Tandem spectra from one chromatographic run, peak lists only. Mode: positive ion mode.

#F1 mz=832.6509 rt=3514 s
124.9995 (3), 146.9815 (37), 179.9822 (2), 184.0730 (100), 246.0883 (3), 341.3047 (6), 355.0695 (2), 489.2372 (4), 627.5333 (12), 649.5140 (70), 773.5047 (11)

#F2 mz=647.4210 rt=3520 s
479.2299 (7), 535.2827 (42), 535.3499 (31), 591.3552 (100), 591.4443 (5), 647.4203 (96)

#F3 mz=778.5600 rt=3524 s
95.0852 (3), 164.0083 (2), 184.0727 (100), 185.0763 (29), 186.0769 (29), 187.0808 (7), 227.1991 (3), 255.2295 (3), 283.2624 (18), 294.3181 (3), 295.3190 (4), 311.2920 (4), 385.2708 (6), 386.2758 (12), 387.2798 (9), 389.3034 (10), 392.2878 (3), 393.2944 (3), 637.5127 (4)

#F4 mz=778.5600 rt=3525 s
184.0900 (19), 185.1437 (7), 186.1281 (7), 283.3109 (2), 385.3366 (19), 386.3694 (33), 387.3314 (22), 389.4073 (24), 390.3627 (62), 391.3962 (4), 392.3704 (74), 393.3701 (100), 394.3621 (50), 637.6780 (13), 759.7061 (12), 760.6870 (57), 761.3354 (2)

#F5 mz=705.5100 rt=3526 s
95.0854 (2), 124.9993 (2), 184.0730 (100), 185.0764 (9), 313.2718 (3), 314.2762 (4), 315.2792 (4), 339.2888 (8), 340.2923 (19), 341.2952 (18), 342.2974 (9), 365.2630 (3), 366.2659 (3), 591.3954 (4)

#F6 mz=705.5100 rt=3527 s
184.0656 (49), 185.0595 (6), 314.3855 (4), 339.3011 (11), 340.3185 (26), 341.3303 (26), 342.3586 (5), 364.3174 (52), 365.3108 (100), 366.2851 (74), 367.3901 (24), 390.3150 (18), 391.3298 (23), 392.3938 (24), 393.3547 (9), 563.6671 (11), 564.6603 (16), 607.7232 (2), 645.7574 (6), 647.5323 (15), 648.5241 (3), 649.5543 (7), 668.6268 (2), 669.7943 (3), 673.8367 (2), 686.7227 (38), 687.6956 (43), 688.4742 (3)

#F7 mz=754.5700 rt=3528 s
267.3178 (2), 364.3653 (81), 365.3653 (100), 366.3416 (50), 389.4036 (21), 390.4111 (45), 391.3954 (37), 392.3951 (3), 613.6780 (46), 631.6850 (2), 695.6277 (10), 711.6562 (44), 735.8263 (4), 736.7385 (41)

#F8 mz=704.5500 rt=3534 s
121.1012 (2), 184.0729 (69), 185.0768 (5), 266.2837 (2), 267.2874 (3), 313.2722 (9), 314.2764 (17), 315.2787 (9), 339.2887 (56), 340.2922 (100), 341.2948 (66), 364.2597 (10), 365.2635 (17), 366.2658 (7), 563.5420 (4)

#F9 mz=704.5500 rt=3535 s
184.0522 (7), 313.3121 (2), 314.3469 (2), 339.3214 (17), 340.3112 (26), 341.3390 (15), 364.2802 (66), 365.3151 (100), 366.2896 (57), 390.3419 (9), 391.3149 (20), 392.3420 (12), 563.6526 (19), 685.7984 (3), 686.6645 (37)

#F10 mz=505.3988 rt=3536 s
169.1248 (6), 193.2290 (4), 221.2112 (4), 225.2643 (5), 235.1535 (5), 253.2501 (4), 267.3073 (4), 277.3331 (4), 281.2581 (9), 291.3232 (3), 295.2437 (3), 309.3174 (7), 323.3918 (7), 337.3787 (5), 351.3951 (8), 361.2812 (3), 365.4505 (5), 379.4261 (6), 407.4916 (3), 417.3472 (7), 421.4605 (8), 445.5145 (5), 446.5298 (4), 447.5251 (5), 469.5015 (15), 473.5806 (6), 487.5215 (100), 497.1347 (5)

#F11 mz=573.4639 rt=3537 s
149.1383 (3), 233.2114 (35), 299.3442 (5), 317.3593 (7), 321.2761 (3), 340.4219 (6), 356.4140 (3), 383.4061 (3), 411.4195 (3), 412.4848 (4), 447.5360 (3), 450.5509 (6), 475.5674 (4), 499.6661 (3), 500.6032 (4), 513.5370 (4), 515.5550 (20), 517.5438 (12), 527.7507 (4), 529.6959 (3), 531.5919 (4), 537.5322 (9), 538.6203 (4), 541.6699 (12), 545.7220 (5), 554.7443 (21), 555.6487 (100), 556.5825 (16)

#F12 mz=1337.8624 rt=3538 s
311.2148 (21), 504.5338 (34), 655.6553 (16), 703.4567 (18), 705.7365 (16), 711.5298 (18), 727.4701 (23), 770.8091 (20), 776.7676 (16), 786.8453 (63), 800.6350 (31), 808.9272 (32), 851.6450 (13), 881.7911 (21), 941.6609 (25), 970.0374 (20), 971.4669 (46), 973.0056 (13), 1050.1632 (35), 1061.9062 (24), 1097.0303 (26), 1137.9725 (18), 1180.1018 (16), 1260.2443 (22), 1282.1544 (17), 1294.9991 (18), 1320.0665 (100), 1321.1664 (65)

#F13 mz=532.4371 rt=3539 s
222.1735 (3), 346.3162 (3), 456.4505 (3), 458.3710 (2), 472.5098 (4), 474.5553 (7), 486.6647 (3), 497.5131 (4), 500.4076 (4), 501.5756 (2), 513.7095 (5), 514.5961 (46), 515.5160 (100), 516.4909 (4)

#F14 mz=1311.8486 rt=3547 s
544.5973 (19), 568.8529 (25), 577.3507 (21), 683.2810 (14), 707.5013 (18), 721.6072 (21), 744.7621 (100), 746.3669 (22), 746.9978 (19), 768.5305 (22), 774.7786 (20), 822.8940 (27), 848.9510 (41), 917.5760 (15), 971.8336 (20), 973.8893 (15), 1001.8121 (25), 1032.7244 (17), 1055.9480 (49), 1070.0170 (22), 1077.5634 (19), 1108.7272 (17), 1115.0226 (26), 1209.4988 (17), 1238.0824 (16), 1251.9069 (18), 1293.2643 (14), 1294.1208 (65)

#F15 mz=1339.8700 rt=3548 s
340.2970 (13), 565.4495 (7), 566.7034 (14), 612.7515 (9), 615.0134 (8), 617.6284 (7), 653.9863 (8), 693.4810 (11), 701.2949 (13), 712.9338 (9), 770.0922 (8), 774.7565 (100), 776.1892 (10), 800.8220 (45), 854.6907 (11), 892.7773 (8), 1055.9911 (20), 1084.0504 (11), 1135.8860 (10), 1155.2295 (10), 1195.0950 (11), 1221.2844 (13), 1236.2859 (16), 1237.1979 (15), 1276.7310 (16), 1308.1022 (13), 1322.0126 (76), 1323.3944 (25)

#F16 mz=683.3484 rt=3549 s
264.3276 (5), 291.3124 (10), 309.3607 (100), 310.1690 (4), 340.0705 (28), 441.3055 (3), 502.6845 (6), 515.2936 (4), 537.7017 (13), 552.7526 (15), 559.6087 (9), 562.6185 (8), 563.8052 (3), 566.8950 (2), 584.6854 (6), 585.6476 (3), 623.6771 (2), 624.6890 (2), 625.6435 (4), 626.7011 (5), 627.6930 (14), 646.8935 (4), 647.9692 (3), 650.7499 (5), 651.7966 (4), 664.7225 (24), 665.8702 (69), 666.4995 (78)

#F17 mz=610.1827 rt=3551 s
149.0446 (20), 167.0551 (6), 221.0838 (30), 225.0424 (3), 239.0943 (19), 266.9984 (5), 281.0508 (14), 283.2628 (8), 285.0092 (35), 299.0613 (25), 344.9758 (6), 355.0691 (100), 400.9840 (13), 415.0358 (11), 418.9946 (9)

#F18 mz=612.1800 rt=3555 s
149.0445 (23), 151.0411 (5), 167.0550 (7), 221.0837 (28), 222.0841 (8), 223.0801 (11), 239.0942 (18), 240.0951 (5), 241.0909 (8), 266.9980 (4), 281.0505 (10), 282.0503 (4), 283.0477 (9), 285.0090 (25), 286.0093 (10), 287.0060 (18), 299.0609 (19), 300.0612 (7), 301.0582 (15), 346.9736 (4), 355.0691 (62), 356.0696 (38), 357.0667 (100), 400.9834 (4), 401.9842 (4), 402.9817 (13), 417.0339 (12), 420.9916 (9)

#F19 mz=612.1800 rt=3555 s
221.1722 (5), 267.1029 (2), 281.0882 (5), 282.2133 (2), 283.2547 (5), 355.1867 (61), 356.1773 (47), 357.1446 (100), 357.8434 (6), 371.1338 (4), 372.2009 (2), 373.1689 (5), 579.2674 (10), 595.1421 (7)

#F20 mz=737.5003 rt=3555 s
116.1067 (3), 123.1166 (16), 146.9812 (8), 184.0726 (50), 185.0760 (17), 186.0769 (12), 295.3186 (3), 307.2632 (2), 311.2935 (5), 368.3509 (100), 394.3667 (6), 591.5341 (2), 613.5178 (3)

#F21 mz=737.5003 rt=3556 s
184.1032 (14), 185.0969 (5), 186.1257 (3), 307.3825 (2), 368.4120 (100), 450.5106 (4), 552.6816 (3), 613.6535 (29), 639.6396 (2), 679.7362 (4), 690.7959 (5), 702.8247 (2), 718.8066 (4), 719.7450 (11), 720.7799 (7)

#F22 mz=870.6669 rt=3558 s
95.0849 (5), 103.0377 (3), 109.1000 (4), 133.0846 (4), 154.9083 (3), 167.9574 (3), 184.0727 (100), 217.0047 (3), 246.0879 (14), 255.2301 (8), 256.1277 (3), 265.0949 (6), 283.2620 (10), 284.2672 (4), 307.2623 (46), 308.0024 (4), 309.2782 (61), 341.9163 (3), 505.2735 (3), 510.3720 (3), 567.4717 (3), 577.5228 (3), 617.3147 (3), 659.6630 (4), 687.5410 (7), 777.6777 (3), 862.9122 (3)

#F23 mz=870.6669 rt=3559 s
184.0548 (7), 283.3015 (9), 307.3082 (29), 309.2415 (58), 311.3138 (8), 504.4767 (5), 520.6791 (6), 603.6130 (11), 605.6254 (13), 614.4224 (6), 615.7091 (12), 628.7755 (8), 643.6826 (6), 683.8304 (8), 684.9542 (6), 685.7974 (100), 686.4773 (7), 687.7994 (6), 698.8047 (6), 729.7112 (22), 794.7311 (5), 810.6931 (22), 811.6279 (28), 812.7565 (40), 834.8459 (17), 838.8142 (9), 852.8234 (75), 853.8335 (20)

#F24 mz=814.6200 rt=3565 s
184.0358 (100), 184.9971 (27), 186.0226 (11), 295.2680 (5), 309.3048 (4), 629.6594 (20), 755.6354 (7), 771.6083 (9), 796.8575 (3)

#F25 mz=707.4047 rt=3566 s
184.0043 (29), 184.9646 (3), 322.0136 (27), 333.3470 (27), 351.3553 (100), 564.6535 (3), 565.6345 (10), 566.6186 (6), 583.6469 (3), 649.6597 (2), 651.6194 (2), 688.2931 (3), 688.9279 (7), 690.2728 (70)

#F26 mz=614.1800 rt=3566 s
149.0445 (21), 151.0411 (12), 221.0836 (21), 222.0842 (10), 223.0797 (20), 239.0945 (14), 240.0953 (7), 241.0907 (14), 283.0476 (13), 285.0087 (13), 286.0085 (10), 287.0060 (30), 288.0065 (9), 289.0034 (8), 299.0611 (8), 300.0612 (7), 301.0585 (21), 302.0582 (8), 355.0691 (23), 356.0697 (29), 357.0667 (100), 358.0670 (47), 359.0643 (66), 402.9810 (8), 404.9786 (10), 417.0339 (9), 419.0320 (10), 422.9898 (9)

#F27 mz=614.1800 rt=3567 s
221.1091 (3), 223.1112 (3), 282.1134 (2), 283.0634 (5), 284.0966 (3), 355.1187 (19), 356.1143 (30), 357.1374 (100), 358.1430 (51), 359.1392 (65), 373.1812 (7), 374.2112 (3), 375.1681 (3), 581.2086 (11), 595.9426 (3), 597.1761 (11)

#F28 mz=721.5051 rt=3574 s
184.0735 (100), 185.1093 (20), 186.1025 (2), 538.4341 (2), 580.7285 (13), 581.6694 (9), 598.7598 (2), 663.5378 (73), 676.5325 (3), 703.9022 (2), 705.6908 (6)

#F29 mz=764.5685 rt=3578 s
102.1276 (11), 124.9996 (3), 184.0729 (100), 185.0764 (23), 186.0771 (9), 264.2681 (3)

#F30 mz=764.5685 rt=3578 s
184.0431 (100), 185.0099 (26), 186.0582 (7), 264.3171 (3), 378.2919 (13), 387.3772 (4), 579.6215 (3), 584.7236 (9), 623.5835 (4), 663.5208 (2), 746.7271 (4)

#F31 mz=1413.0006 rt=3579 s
621.6906 (19), 643.7489 (21), 671.5824 (63), 710.9956 (24), 760.8717 (16), 769.8682 (55), 809.5828 (59), 835.1049 (22), 852.7098 (22), 855.1252 (34), 986.1716 (30), 1074.5150 (16), 1111.8484 (50), 1123.9174 (24), 1141.0321 (36), 1156.7726 (24), 1225.8232 (45), 1235.1697 (63), 1244.2964 (26), 1281.7424 (23), 1283.2899 (21), 1315.2089 (100), 1322.4558 (23), 1377.2802 (27), 1382.3204 (20), 1395.2311 (70), 1402.2448 (30), 1404.4691 (74)

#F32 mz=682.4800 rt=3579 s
373.4328 (4), 399.3907 (5), 401.6611 (5), 454.4632 (4), 465.4440 (5), 475.4951 (4), 488.4765 (6), 502.6603 (34), 537.7059 (5), 559.5139 (4), 562.8886 (5), 577.6423 (4), 584.5926 (5), 594.6498 (6), 604.8198 (5), 606.6373 (5), 624.0016 (6), 625.5655 (5), 626.6161 (23), 627.5892 (7), 638.6370 (12), 647.7081 (8), 648.5159 (7), 649.8038 (4), 650.6420 (14), 664.5814 (67), 665.6209 (100), 666.8007 (7)

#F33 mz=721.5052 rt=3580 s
184.0981 (100), 185.0963 (8), 482.5035 (2), 579.6722 (26), 580.7285 (74), 581.4607 (3)

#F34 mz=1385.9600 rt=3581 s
292.8517 (7), 309.6920 (9), 363.3237 (10), 417.4944 (10), 689.7361 (20), 718.1499 (11), 768.7664 (12), 781.6145 (42), 802.6401 (17), 820.6840 (77), 852.0354 (6), 858.4080 (13), 874.0347 (6), 1008.5338 (15), 1018.6052 (27), 1020.9808 (100), 1021.9113 (86), 1054.1187 (15), 1094.3588 (25), 1109.9458 (13), 1157.7148 (6), 1182.9315 (89), 1184.1003 (62), 1226.7078 (18), 1276.9941 (32), 1358.8241 (7), 1377.2133 (10)

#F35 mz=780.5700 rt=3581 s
184.0565 (2), 387.3312 (22), 388.3525 (39), 389.3267 (28), 390.3332 (3), 391.3416 (3), 392.3155 (71), 393.3070 (100), 394.3333 (54), 419.4044 (3), 420.3422 (2), 638.7294 (4), 639.6499 (39), 721.6790 (2), 761.7462 (5), 762.6799 (35)

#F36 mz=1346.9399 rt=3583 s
293.2259 (9), 321.7536 (9), 530.1975 (9), 586.9525 (10), 639.0180 (20), 657.6090 (20), 664.2272 (5), 684.3184 (4), 694.2472 (8), 712.9650 (12), 740.5118 (7), 763.8027 (24), 786.0341 (29), 811.8215 (11), 846.2798 (7), 865.5099 (5), 873.4570 (10), 982.1481 (15), 1108.0814 (14), 1112.6542 (9), 1114.5720 (8), 1143.9846 (100), 1145.1705 (27), 1169.1577 (31), 1297.6315 (12), 1328.5028 (19), 1331.1188 (25), 1346.9330 (30)

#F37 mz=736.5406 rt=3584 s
124.9995 (3), 184.0728 (100), 185.0763 (27), 186.0770 (9), 294.3145 (27), 295.3178 (32), 296.3213 (7), 495.2665 (5), 551.3290 (11), 607.3881 (9)

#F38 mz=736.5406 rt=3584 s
184.0360 (42), 185.0454 (11), 185.9808 (2), 294.2938 (22), 295.3005 (24), 595.7514 (2), 607.5527 (7), 663.5240 (100), 664.5316 (7), 718.9204 (5), 719.7075 (3)

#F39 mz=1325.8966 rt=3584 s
383.2597 (2), 439.2918 (5), 440.3624 (3), 495.3106 (13), 496.3147 (19), 497.3001 (7), 551.4143 (11), 552.4474 (13), 553.3820 (13), 607.4523 (17), 608.4341 (37), 609.5134 (21), 662.4200 (3), 663.6299 (40), 664.5483 (100), 665.6199 (42), 762.6334 (7)

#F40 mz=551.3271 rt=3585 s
327.0768 (2), 328.0807 (2), 383.1396 (12), 384.1433 (18), 439.2022 (27), 440.2058 (68), 495.2649 (24), 496.2676 (100), 551.3259 (2)

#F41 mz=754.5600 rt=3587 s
361.3586 (13), 362.3503 (23), 363.3488 (16), 390.3697 (2), 392.3737 (61), 393.3842 (100), 394.3625 (55), 395.1261 (2), 613.6899 (44), 736.6581 (37)

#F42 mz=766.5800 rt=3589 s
184.0248 (17), 185.0948 (5), 186.0381 (6), 264.2701 (4), 280.2505 (3), 377.3833 (3), 378.2986 (100), 379.1691 (3), 389.3235 (42), 390.2663 (7), 406.3925 (5), 584.8598 (4), 585.6664 (12), 586.6398 (9), 603.7866 (3), 611.7136 (5), 624.9762 (2), 625.6130 (42), 668.6418 (2), 707.7202 (11), 723.5691 (6), 748.6667 (24), 749.5665 (8)

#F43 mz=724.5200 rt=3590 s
184.0807 (6), 185.1326 (2), 361.3623 (13), 364.2991 (53), 386.3770 (3), 441.3660 (5), 464.5266 (3), 490.4244 (2), 593.0057 (2), 599.6073 (3), 600.7224 (4), 608.5383 (3), 609.4908 (6), 663.6820 (2), 664.6373 (36), 665.5847 (100), 667.0610 (3), 668.7546 (5), 681.6177 (68), 705.8940 (7), 706.8120 (16)

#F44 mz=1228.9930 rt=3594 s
340.8728 (17), 374.3918 (8), 378.2098 (34), 385.4407 (20), 440.3726 (18), 497.3692 (24), 543.4609 (14), 595.3163 (34), 605.9659 (14), 613.0399 (65), 712.1381 (48), 789.7817 (54), 791.9194 (18), 804.3939 (18), 857.7253 (11), 874.8185 (9), 931.5951 (15), 964.5347 (30), 1039.6936 (23), 1067.8494 (15), 1169.1825 (57), 1172.2087 (50), 1190.1993 (40), 1193.0956 (98), 1197.0023 (63), 1202.0500 (94), 1211.1912 (100)

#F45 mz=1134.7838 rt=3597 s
238.9130 (16), 323.6565 (19), 498.4352 (53), 506.4638 (28), 509.3408 (17), 530.2778 (26), 534.4291 (27), 548.6805 (30), 550.5259 (16), 551.4283 (41), 553.5114 (22), 597.6118 (30), 630.8297 (46), 718.6397 (24), 731.9760 (17), 735.7706 (20), 742.2867 (36), 803.7637 (35), 806.7461 (33), 825.0413 (34), 931.7180 (61), 980.9086 (21), 1023.6422 (26), 1026.5447 (17), 1041.3395 (37), 1103.2029 (53), 1115.1536 (36), 1116.8862 (100)

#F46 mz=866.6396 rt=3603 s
184.1343 (100), 185.1213 (20), 186.0168 (6), 204.2348 (10), 262.0814 (39), 468.6843 (4), 501.4387 (5), 506.5934 (7), 593.6759 (3), 602.7643 (3), 611.5808 (24), 655.8625 (4), 680.6068 (5), 681.7936 (53), 735.5504 (4), 755.7012 (4), 768.7684 (4), 784.8088 (4), 785.8107 (4), 790.6984 (4), 806.5504 (10), 807.7014 (6), 817.3208 (3), 830.8927 (3), 834.8015 (7), 848.3773 (5), 849.0231 (26), 850.1012 (8)

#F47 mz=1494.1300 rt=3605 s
139.0420 (3), 184.0729 (75), 190.8259 (3), 195.8221 (3), 196.0865 (3), 238.7497 (4), 265.2495 (4), 462.7153 (3), 495.2323 (5), 514.0208 (3), 521.2604 (3), 522.9676 (3), 551.3101 (6), 604.9854 (3), 605.5479 (65), 606.5521 (100), 607.5560 (40), 609.1584 (3), 730.1536 (3), 762.2675 (3), 991.0081 (3), 1090.8971 (3), 1262.5294 (5), 1262.8110 (4), 1269.3885 (5), 1298.1099 (4), 1406.2998 (3), 1444.1564 (4)

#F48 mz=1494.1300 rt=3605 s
605.6779 (69), 606.6741 (100), 607.6771 (46), 746.6725 (42), 747.7108 (57), 748.6937 (35)

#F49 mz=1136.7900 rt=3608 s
283.1623 (14), 311.3818 (100), 339.3787 (16), 437.7491 (20), 484.5657 (29), 486.5110 (23), 498.4216 (13), 531.1555 (30), 709.7313 (16), 726.8002 (21), 750.7510 (24), 850.6262 (19), 886.9800 (13), 922.8718 (18), 976.5686 (23), 1000.0884 (26), 1011.2119 (28), 1025.0721 (20), 1035.4182 (26), 1043.2762 (22), 1058.7142 (20), 1091.8894 (32), 1093.9496 (37), 1102.1064 (14), 1104.8135 (44), 1106.9358 (29), 1111.1232 (17), 1119.0327 (62)

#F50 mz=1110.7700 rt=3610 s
279.1974 (23), 305.0391 (26), 374.4223 (24), 408.1203 (19), 421.4974 (20), 435.7002 (32), 482.2865 (38), 488.1800 (16), 489.5640 (24), 497.4362 (20), 498.4844 (100), 501.6578 (16), 505.4164 (28), 506.3569 (68), 508.7194 (23), 520.1284 (18), 687.0292 (17), 790.5468 (28), 847.7628 (16), 853.8604 (26), 935.0486 (19), 978.1936 (17), 990.8342 (28), 1051.0305 (22), 1075.1213 (20), 1079.0002 (33), 1093.0023 (97), 1093.7313 (21)

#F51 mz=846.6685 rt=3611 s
184.0349 (53), 283.3052 (8), 507.5317 (3), 508.4862 (3), 552.3234 (4), 589.6927 (3), 590.6405 (6), 591.6938 (18), 659.8872 (3), 661.7435 (84), 662.8351 (5), 663.7156 (4), 678.9489 (2), 684.6976 (3), 705.7168 (100), 759.4672 (2), 785.0770 (2), 786.5565 (6), 787.7214 (27), 788.8440 (20), 811.0778 (3), 811.8977 (3), 812.9381 (2), 814.9331 (3), 828.8472 (30), 829.8691 (12)

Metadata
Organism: Homo sapiens
Mass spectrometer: LTQ Orbitrap Velos
Study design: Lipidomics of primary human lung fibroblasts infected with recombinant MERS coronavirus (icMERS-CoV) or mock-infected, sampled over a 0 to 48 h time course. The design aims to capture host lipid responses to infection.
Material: primary lung fibroblasts
Treatment: icMERS-CoV infection
Time: 12 h
Method: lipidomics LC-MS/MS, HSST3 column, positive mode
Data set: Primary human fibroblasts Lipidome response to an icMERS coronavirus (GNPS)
